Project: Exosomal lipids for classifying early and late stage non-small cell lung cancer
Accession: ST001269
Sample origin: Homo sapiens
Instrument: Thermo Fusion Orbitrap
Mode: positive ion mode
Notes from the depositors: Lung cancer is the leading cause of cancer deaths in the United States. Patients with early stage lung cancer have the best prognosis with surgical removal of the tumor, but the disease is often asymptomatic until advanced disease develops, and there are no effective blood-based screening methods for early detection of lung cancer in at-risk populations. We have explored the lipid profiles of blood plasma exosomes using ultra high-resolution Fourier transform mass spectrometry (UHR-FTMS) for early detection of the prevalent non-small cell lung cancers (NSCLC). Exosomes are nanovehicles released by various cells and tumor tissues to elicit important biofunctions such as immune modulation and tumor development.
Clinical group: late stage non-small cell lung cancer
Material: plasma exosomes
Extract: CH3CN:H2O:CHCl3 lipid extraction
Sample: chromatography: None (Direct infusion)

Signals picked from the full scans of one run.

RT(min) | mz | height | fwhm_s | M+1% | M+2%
3.14 | 600.394 | 1.1e6 | 161 | - | -
3.14 | 722.502 | 1.0e6 | 161 | 52 | -
3.14 | 300.199 | 6.6e5 | 161 | - | -
3.14 | 460.254 | 6.2e5 | 161 | - | -
3.14 | 330.300 | 5.8e5 | 161 | - | -
3.14 | 286.310 | 5.4e5 | 161 | - | -
3.14 | 473.279 | 4.0e5 | 145 | - | -
3.14 | 562.343 | 3.9e5 | 124 | - | -
3.14 | 882.569 | 3.4e5 | 161 | - | -
3.23 | 316.212 | 7.2e6 | 161 | - | -
3.23 | 550.629 | 1.8e6 | 161 | 46 | -
3.23 | 485.359 | 1.3e6 | 161 | - | -
3.23 | 302.269 | 8.9e5 | 161 | - | -
3.23 | 200.237 | 8.1e5 | 145 | - | -
3.23 | 713.422 | 7.7e5 | 161 | 43 | -
3.23 | 906.710 | 7.1e5 | 145 | 69 | -
3.23 | 299.306 | 6.0e5 | 156 | - | -
3.23 | 360.238 | 5.3e5 | 161 | - | -
3.23 | 908.776 | 5.0e5 | 32 | - | -
3.23 | 437.193 | 4.4e5 | 161 | - | -
3.23 | 514.322 | 4.0e5 | 102 | - | -
3.23 | 410.472 | 3.9e5 | 161 | - | -
3.23 | 948.720 | 3.3e5 | 161 | - | -
3.23 | 780.459 | 3.3e5 | 118 | - | -
3.23 | 646.401 | 3.0e5 | 108 | - | -
3.23 | 931.852 | 2.7e5 | 32 | - | -
3.23 | 737.436 | 2.5e5 | 27 | - | -
3.23 | 924.801 | 2.2e5 | 65 | - | -
3.32 | 896.770 | 1.9e7 | 38 | - | -
3.32 | 244.263 | 1.7e7 | 156 | 15 | -
3.32 | 288.290 | 1.6e7 | 161 | 19 | 2
3.32 | 270.279 | 8.9e6 | 161 | 18 | -
3.32 | 476.307 | 8.7e6 | 118 | 20 | -
3.32 | 272.295 | 7.2e6 | 161 | 15 | -
3.32 | 316.321 | 5.6e6 | 161 | 19 | -
3.32 | 286.274 | 5.5e6 | 161 | - | -
3.32 | 516.302 | 2.3e6 | 124 | 24 | -
3.32 | 298.310 | 2.2e6 | 161 | 23 | -
3.32 | 327.201 | 2.1e6 | 156 | 14 | -
3.32 | 314.305 | 1.9e6 | 161 | 21 | -
3.32 | 256.175 | 1.5e6 | 161 | - | -
3.32 | 228.269 | 1.3e6 | 156 | - | -
3.32 | 268.263 | 1.3e6 | 156 | - | -
3.32 | 272.186 | 1.2e6 | 161 | - | -
3.32 | 905.836 | 1.0e6 | 27 | - | -
3.32 | 283.175 | 1.0e6 | 161 | - | -
3.32 | 195.123 | 8.5e5 | 161 | - | -
3.32 | 503.325 | 7.2e5 | 161 | - | -
3.32 | 369.384 | 6.9e5 | 75 | - | -
3.32 | 568.457 | 6.8e5 | 161 | - | -
3.32 | 760.667 | 6.2e5 | 161 | - | -
3.32 | 417.369 | 6.0e5 | 108 | - | -
3.32 | 474.291 | 4.7e5 | 108 | - | -
3.32 | 536.165 | 4.6e5 | 161 | - | -
3.32 | 440.358 | 4.4e5 | 161 | - | -
3.32 | 502.316 | 4.3e5 | 161 | - | -
3.32 | 203.143 | 3.9e5 | 81 | - | -
3.32 | 446.260 | 3.7e5 | 108 | - | -
3.32 | 690.427 | 3.6e5 | 108 | - | -
3.32 | 534.312 | 3.1e5 | 91 | - | -
3.32 | 490.286 | 3.0e5 | 113 | - | -
3.32 | 305.288 | 2.9e5 | 129 | - | -
3.32 | 626.484 | 2.9e5 | 161 | - | -
3.32 | 606.370 | 2.9e5 | 48 | - | -
3.32 | 208.182 | 2.7e5 | 38 | - | -
3.32 | 1203.577 | 2.6e5 | 33 | - | -
3.32 | 446.254 | 2.2e5 | 32 | - | -
3.41 | 432.280 | 1.1e7 | 151 | 18 | -
3.41 | 195.102 | 9.1e6 | 86 | 10 | -
3.41 | 388.254 | 9.0e6 | 156 | 17 | -
3.41 | 520.333 | 6.1e6 | 124 | - | -
3.41 | 279.232 | 6.0e6 | 43 | 17 | -
3.41 | 202.078 | 5.8e6 | 167 | - | -
3.41 | 344.228 | 5.2e6 | 161 | - | -
3.41 | 221.154 | 4.6e6 | 44 | 12 | -
3.41 | 300.202 | 4.1e6 | 161 | - | -
3.41 | 235.169 | 3.8e6 | 113 | - | -
3.41 | 239.149 | 2.8e6 | 161 | 10 | -
3.41 | 530.465 | 2.4e6 | 102 | 14 | -
3.41 | 604.354 | 2.2e6 | 118 | 26 | -
3.41 | 608.385 | 2.1e6 | 118 | 31 | -
3.41 | 472.275 | 2.1e6 | 140 | - | -
3.41 | 371.228 | 1.9e6 | 151 | - | -
3.41 | 648.380 | 1.8e6 | 118 | 32 | -
3.41 | 620.536 | 1.4e6 | 76 | - | -
3.41 | 564.499 | 1.3e6 | 102 | 43 | -
3.41 | 548.504 | 1.3e6 | 161 | 45 | -
3.41 | 428.249 | 1.3e6 | 151 | - | -
3.41 | 251.201 | 1.2e6 | 48 | - | -
3.41 | 652.411 | 1.1e6 | 113 | - | -
3.41 | 565.362 | 1.1e6 | 108 | - | -
3.41 | 300.326 | 9.8e5 | 156 | - | -
3.41 | 205.159 | 8.7e5 | 43 | - | -
3.41 | 694.496 | 8.0e5 | 81 | 45 | -
3.41 | 415.254 | 7.9e5 | 118 | - | -
3.41 | 236.177 | 7.3e5 | 48 | - | -
3.41 | 161.096 | 7.2e5 | 70 | - | -
3.41 | 277.180 | 7.2e5 | 124 | - | -
3.41 | 886.786 | 7.0e5 | 161 | 60 | -
3.41 | 569.454 | 6.8e5 | 151 | - | -
